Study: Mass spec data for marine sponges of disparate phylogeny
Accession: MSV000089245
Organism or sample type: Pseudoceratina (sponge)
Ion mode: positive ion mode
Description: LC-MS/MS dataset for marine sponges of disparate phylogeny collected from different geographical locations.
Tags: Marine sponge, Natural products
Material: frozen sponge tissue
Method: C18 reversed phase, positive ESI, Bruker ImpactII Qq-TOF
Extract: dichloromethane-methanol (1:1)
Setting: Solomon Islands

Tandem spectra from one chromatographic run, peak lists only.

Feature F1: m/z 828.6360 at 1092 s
104.1066  353
132.1016  138
184.0730  999
185.0767  44
825.6545  47
826.6659  54
828.6359  410

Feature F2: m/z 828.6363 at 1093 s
104.1068  375
132.1010  139
184.0728  999
185.0763  64
825.6546  49
826.6666  46
828.6360  426

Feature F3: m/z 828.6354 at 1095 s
104.1067  437
132.1017  147
184.0731  999
185.0764  72
824.6508  42
825.6543  47
826.6656  62
828.6362  503

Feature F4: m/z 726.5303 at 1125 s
119.0851  999
120.0883  97
129.0541  69
135.0801  54
184.0731  57
681.4722  95
726.5290  317

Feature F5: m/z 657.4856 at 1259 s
263.1250  999
264.1292  130
657.4858  545

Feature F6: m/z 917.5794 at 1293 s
551.2648  999
552.2704  628
553.2755  175
579.2628  61
583.2090  44
607.2567  81
625.2209  270
639.2820  199
640.2835  68
643.2338  110
830.5712  101
831.5767  45
917.5782  672

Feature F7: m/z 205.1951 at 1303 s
86.0963  565
90.0466  542
118.0404  701
168.9640  738
170.9628  774
197.9675  999
199.9646  857

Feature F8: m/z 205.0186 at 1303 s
86.0962  53
90.0462  63
91.0538  44
118.0408  57
119.0492  51
168.9648  59
170.9626  90
197.9673  105
198.9578  42
199.9654  89
205.0187  999

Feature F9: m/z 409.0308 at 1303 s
86.0963  547
407.0319  486
409.0306  999

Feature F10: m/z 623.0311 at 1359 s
393.9701  310
413.9767  243
455.9882  321
477.9877  393
540.0055  683
558.0162  280
623.0325  999

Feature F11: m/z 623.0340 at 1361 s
393.9729  245
475.9956  244
477.9918  322
540.0060  793
558.0168  284
623.0322  999

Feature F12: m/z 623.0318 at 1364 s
393.9709  278
455.9851  209
475.9928  216
477.9890  455
540.0052  739
558.0165  211
623.0336  999

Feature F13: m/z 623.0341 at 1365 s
393.9692  336
455.9861  277
475.9925  270
477.9890  513
540.0062  999
558.0179  365
623.0312  938

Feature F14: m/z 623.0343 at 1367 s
393.9698  327
455.9874  278
475.9931  350
477.9907  425
540.0062  847
558.0161  394
623.0312  999

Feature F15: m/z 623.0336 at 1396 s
331.9533  321
393.9719  305
475.9953  316
477.9891  318
540.0056  927
558.0174  459
623.0313  999

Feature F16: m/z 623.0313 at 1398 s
393.9706  260
475.9936  286
477.9882  288
540.0065  796
558.0164  372
623.0311  999

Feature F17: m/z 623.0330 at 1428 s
393.9708  466
455.9872  293
475.9956  271
477.9921  406
540.0058  999
558.0188  317
623.0333  974

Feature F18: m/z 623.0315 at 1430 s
393.9708  337
477.9896  271
540.0067  779
558.0181  300
623.0316  999

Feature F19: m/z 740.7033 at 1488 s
184.0730  999
185.0768  46
224.2004  128
740.7026  145

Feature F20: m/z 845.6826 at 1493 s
126.0541  150
138.0545  310
144.0650  86
168.0648  180
184.0728  677
185.0765  49
186.0752  230
204.0860  999
205.0894  88
282.2781  40
642.6021  145
643.6078  46
842.6985  43

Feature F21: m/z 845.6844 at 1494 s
126.0545  165
138.0544  283
144.0649  77
168.0650  166
184.0725  644
186.0755  195
204.0859  999
205.0891  89
642.6014  154
643.6065  70
842.6942  41

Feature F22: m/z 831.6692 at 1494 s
126.0546  180
138.0547  288
144.0646  75
168.0647  200
184.0726  954
185.0761  61
186.0754  199
204.0858  999
205.0892  76
282.2783  107
310.3093  86
352.9664  81
628.5873  109
829.4258  66

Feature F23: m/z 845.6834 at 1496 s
126.0543  161
138.0544  309
144.0651  80
168.0646  186
184.0728  621
186.0753  197
204.0861  999
205.0895  110
642.6019  138
643.6036  76

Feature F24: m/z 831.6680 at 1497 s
126.0545  179
138.0545  246
168.0650  180
184.0727  999
185.0758  73
186.0753  194
204.0861  934
205.0892  102
282.2779  135
310.3099  81
352.9671  101
628.5867  111
629.5906  64
829.4250  92

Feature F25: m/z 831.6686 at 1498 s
126.0544  145
138.0543  280
144.0654  70
168.0646  153
184.0725  999
185.0758  80
186.0756  189
204.0859  928
205.0894  88
282.2776  144
310.3097  94
352.9667  121
628.5874  105
829.4239  105

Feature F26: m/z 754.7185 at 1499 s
86.0966  42
146.9811  94
184.0727  999
185.0756  45
238.2160  105
754.7169  119
